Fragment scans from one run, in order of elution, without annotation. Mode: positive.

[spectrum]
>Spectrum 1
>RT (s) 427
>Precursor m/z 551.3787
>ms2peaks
89.0582; 0.20
179.1520; 0.21
211.1264; 0.28
269.2541; 0.16
286.1735; 0.15
298.2017; 0.26
298.3559; 0.51
316.1979; 0.14
332.1607; 0.14
363.2421; 0.13
381.2601; 0.65
382.2668; 0.19
418.3139; 0.16
509.2852; 0.21
516.2856; 0.19
522.4156; 0.15
548.6277; 0.14
549.4067; 0.16
549.7676; 0.09
551.3867; 1.00

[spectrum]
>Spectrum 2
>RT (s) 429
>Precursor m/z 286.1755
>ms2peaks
120.0888; 0.03
146.0592; 0.24
147.0675; 0.07
158.0571; 0.05
159.0670; 0.05
174.0542; 0.09
175.0638; 0.92
176.0684; 0.12
177.0696; 0.06
183.0980; 0.03
184.0758; 0.07
186.0537; 0.61
187.0550; 0.10
188.0685; 0.20
189.0698; 0.05
190.0806; 0.05
200.0657; 0.04
201.0861; 0.05
202.0780; 0.07
214.0847; 0.04
231.8871; 0.03
258.1790; 0.03
286.1791; 1.00

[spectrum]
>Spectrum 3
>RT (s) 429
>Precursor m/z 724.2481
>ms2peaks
241.1957; 0.04
263.0771; 0.04
279.1147; 0.03
333.0287; 0.05
359.0471; 0.08
361.0401; 0.03
383.0561; 0.03
399.0781; 0.08
415.1023; 0.09
417.1062; 0.03
433.1201; 0.05
549.2249; 0.03
579.5250; 0.03
627.1589; 0.05
667.2006; 0.15
668.1954; 0.08
669.1938; 0.10
683.2316; 1.00
684.2350; 0.29
685.2249; 0.41
686.2300; 0.12

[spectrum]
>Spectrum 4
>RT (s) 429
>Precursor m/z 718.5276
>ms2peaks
81.0658; 0.04
85.1001; 0.03
97.1033; 0.04
109.1038; 0.12
121.1044; 0.11
149.1316; 0.09
164.1488; 0.03
165.1712; 0.04
239.2360; 0.12
243.1539; 0.05
247.2527; 0.09
265.2506; 0.30
266.2711; 0.04
280.2701; 0.06
282.2824; 0.09
283.2803; 0.05
286.3461; 0.04
287.2745; 0.04
308.2912; 0.07
311.2528; 0.10
313.2660; 0.11
314.2289; 0.04
333.1490; 0.04
337.1632; 0.04
339.2891; 0.13
394.2396; 0.04
407.2675; 0.04
458.1750; 0.04
575.5061; 0.45
576.5017; 0.22
577.5151; 1.00
578.1780; 0.04
578.5289; 0.31
611.1361; 0.04
651.8807; 0.05
683.2586; 0.08

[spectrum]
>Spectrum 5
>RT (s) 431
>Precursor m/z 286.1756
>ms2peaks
119.0713; 0.02
131.0567; 0.02
132.0809; 0.02
146.0584; 0.10
147.0691; 0.04
159.0635; 0.05
160.0750; 0.04
171.0638; 0.02
172.0741; 0.03
174.0494; 0.05
175.0624; 0.41
176.0656; 0.05
184.0655; 0.02
186.0548; 0.57
187.0535; 0.07
188.0735; 0.17
189.0757; 0.07
192.0632; 0.03
198.0901; 0.04
199.0909; 0.03
200.0687; 0.09
202.0825; 0.07
203.0884; 0.04
211.0896; 0.02
215.0906; 0.02
226.0712; 0.02
227.1148; 0.02
244.1392; 0.02
260.1906; 0.02
284.3279; 0.02
286.1789; 1.00

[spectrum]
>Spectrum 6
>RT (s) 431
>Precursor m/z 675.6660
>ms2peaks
95.0816; 0.05
109.0981; 0.05
114.0926; 0.08
121.0968; 0.05
135.1246; 0.05
137.1288; 0.05
139.1131; 0.03
142.1217; 0.03
149.1317; 0.03
151.1499; 0.05
156.1371; 0.05
163.1461; 0.04
170.1548; 0.06
191.1739; 0.04
219.2141; 0.04
226.2210; 0.05
251.2415; 0.06
254.2508; 0.07
279.2653; 0.04
286.1758; 0.22
287.1795; 0.07
288.1927; 0.08
296.2924; 0.03
303.3061; 0.23
304.3046; 0.06
321.3183; 0.43
322.3185; 0.08
338.2081; 0.03
338.3389; 1.00
339.3447; 0.19
340.2210; 0.03

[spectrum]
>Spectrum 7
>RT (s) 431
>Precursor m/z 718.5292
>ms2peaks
81.0716; 0.05
83.0869; 0.05
97.1021; 0.10
109.0999; 0.07
122.1090; 0.05
123.1164; 0.06
135.1162; 0.17
149.1317; 0.11
177.1597; 0.04
193.1956; 0.05
195.1763; 0.05
198.9254; 0.05
219.1669; 0.04
220.2156; 0.05
238.2197; 0.08
239.2341; 0.18
248.1091; 0.05
261.3022; 0.06
265.2576; 0.11
280.2661; 0.09
282.2755; 0.13
288.1872; 0.06
308.2886; 0.11
311.2532; 0.08
313.2762; 0.08
338.3394; 0.04
344.3764; 0.04
393.3040; 0.08
395.2785; 0.04
431.3205; 0.05
575.5024; 0.59
576.5048; 0.27
577.5178; 1.00
578.5223; 0.39
579.5128; 0.07
675.2454; 0.04

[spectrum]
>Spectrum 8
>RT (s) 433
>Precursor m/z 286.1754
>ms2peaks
65.0364; 0.02
89.0403; 0.02
120.0400; 0.02
130.0596; 0.03
131.0720; 0.02
133.0496; 0.03
134.0493; 0.02
146.0602; 0.14
147.0647; 0.08
159.0645; 0.03
162.0570; 0.02
172.0767; 0.03
174.0522; 0.04
175.0618; 0.46
176.0668; 0.11
182.0991; 0.03
184.0742; 0.04
186.0552; 0.55
187.0589; 0.07
188.0704; 0.23
189.0735; 0.05
190.0808; 0.02
200.0664; 0.08
201.0730; 0.03
202.0849; 0.06
214.0822; 0.04
214.9878; 0.02
228.1039; 0.02
286.1795; 1.00

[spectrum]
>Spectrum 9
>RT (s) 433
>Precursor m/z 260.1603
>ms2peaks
129.0656; 0.02
142.0641; 0.01
144.0692; 0.01
146.0563; 0.02
147.0720; 0.04
158.0653; 0.02
159.0686; 0.03
162.0485; 0.01
174.0446; 0.02
175.0618; 0.34
176.0676; 0.02
177.0766; 0.01
185.0874; 0.01
186.0920; 0.05
188.0696; 0.07
189.0716; 0.01
192.1428; 0.01
198.0902; 0.01
200.1002; 0.03
202.1569; 0.02
214.1568; 0.01
218.1113; 0.02
258.1429; 0.06
260.1635; 1.00

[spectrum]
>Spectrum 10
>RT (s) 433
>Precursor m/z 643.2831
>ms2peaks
89.0610; 0.20
100.1123; 0.11
130.1686; 0.15
177.1020; 0.13
200.0778; 0.16
232.1301; 0.12
260.1598; 0.10
266.2714; 0.13
283.2807; 0.10
301.1483; 0.11
304.1933; 0.29
405.2637; 0.11
439.4202; 0.10
563.0073; 0.11
641.6043; 0.09
643.2916; 1.00

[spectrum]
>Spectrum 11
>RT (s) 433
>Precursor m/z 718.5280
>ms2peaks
81.0717; 0.07
83.0811; 0.10
95.0862; 0.07
97.0997; 0.12
111.1198; 0.07
150.1376; 0.08
155.1300; 0.06
166.1642; 0.08
173.0119; 0.07
228.1077; 0.07
237.2244; 0.07
239.2430; 0.17
244.1691; 0.07
247.2329; 0.07
248.2498; 0.06
260.1566; 0.07
265.2518; 0.28
271.2454; 0.06
276.1913; 0.06
280.2609; 0.06
286.1793; 0.09
308.2999; 0.12
309.3114; 0.06
313.2819; 0.20
339.2971; 0.07
385.2239; 0.09
386.2318; 0.06
418.3202; 0.09
451.9345; 0.06
575.4958; 0.47
576.5074; 0.23
577.5139; 1.00
578.5250; 0.58
579.5286; 0.25
685.2202; 0.06
689.5150; 0.06

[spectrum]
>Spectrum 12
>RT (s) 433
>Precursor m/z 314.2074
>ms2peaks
105.0309; 0.29
130.0669; 0.22
146.0552; 0.49
147.0653; 0.28
155.0665; 0.36
159.0584; 0.48
161.0443; 0.20
162.0570; 0.18
163.0647; 0.20
170.0899; 0.19
172.0741; 0.34
174.0446; 0.22
175.0594; 1.00
185.0787; 0.20
186.0531; 0.89
188.0650; 0.82
189.0803; 0.25
198.0902; 0.17
200.0688; 0.46
202.0753; 0.23
210.0999; 0.19
211.0989; 0.29
212.0803; 0.12
214.1662; 0.29
286.2818; 0.17
293.2257; 0.24
296.1912; 0.24
300.2309; 0.20
312.1874; 0.29
312.3530; 0.24

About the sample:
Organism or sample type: Pseudomonas aeruginosa
Instrument: microTOF LC
Run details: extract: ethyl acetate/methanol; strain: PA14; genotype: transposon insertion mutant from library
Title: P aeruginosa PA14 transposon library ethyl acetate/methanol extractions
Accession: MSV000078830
